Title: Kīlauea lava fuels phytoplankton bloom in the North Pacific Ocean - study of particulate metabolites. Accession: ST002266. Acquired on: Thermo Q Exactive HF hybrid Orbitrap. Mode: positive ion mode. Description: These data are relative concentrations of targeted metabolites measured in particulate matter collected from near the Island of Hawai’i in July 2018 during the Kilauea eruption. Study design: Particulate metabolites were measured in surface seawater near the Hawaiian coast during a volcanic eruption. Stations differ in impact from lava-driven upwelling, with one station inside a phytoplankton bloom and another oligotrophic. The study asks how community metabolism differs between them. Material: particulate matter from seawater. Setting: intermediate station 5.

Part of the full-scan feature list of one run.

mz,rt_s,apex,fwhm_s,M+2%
277.8499,45,5.1e5,5,-
584.5754,45,4.9e5,4,-
396.7550,45,4.8e5,6,-
306.7655,45,4.3e5,5,-
310.7598,45,4.0e5,6,-
458.7075,45,4.0e5,6,-
233.8717,45,4.0e5,7,-
702.4898,45,3.9e5,3,-
190.8481,45,3.8e5,7,-
396.8151,45,3.4e5,8,-
192.8452,45,3.3e5,7,-
484.6355,45,3.2e5,4,-
185.0921,45,3.1e5,2,-
368.7188,45,3.0e5,5,-
346.8882,45,3.0e5,9,-
482.6383,45,2.9e5,3,-
333.1292,45,2.8e5,3,-
544.5908,45,2.7e5,3,-
257.1971,45,2.7e5,2,-
356.7349,45,2.6e5,4,-
338.8566,45,2.6e5,8,-
291.8303,45,2.5e5,6,-
512.6542,45,2.4e5,1,-
294.8849,45,2.4e5,4,-
311.8169,45,2.4e5,5,-
191.0736,45,2.3e5,2,-
254.8337,45,2.3e5,6,-
289.8333,45,2.3e5,5,-
452.7767,45,2.0e5,2,-
272.9614,45,2.0e5,3,-
192.1230,45,2.0e5,2,-
244.9580,45,8.6e5,7,-
340.7933,45,8.3e5,8,-
347.1448,45,8.2e5,2,-
246.9551,45,7.5e5,7,-
134.0812,45,7.2e5,2,-
175.1077,45,6.8e5,3,-
139.1427,45,5.6e5,2,-
187.1077,45,4.6e5,2,-
194.8782,45,4.5e5,6,-
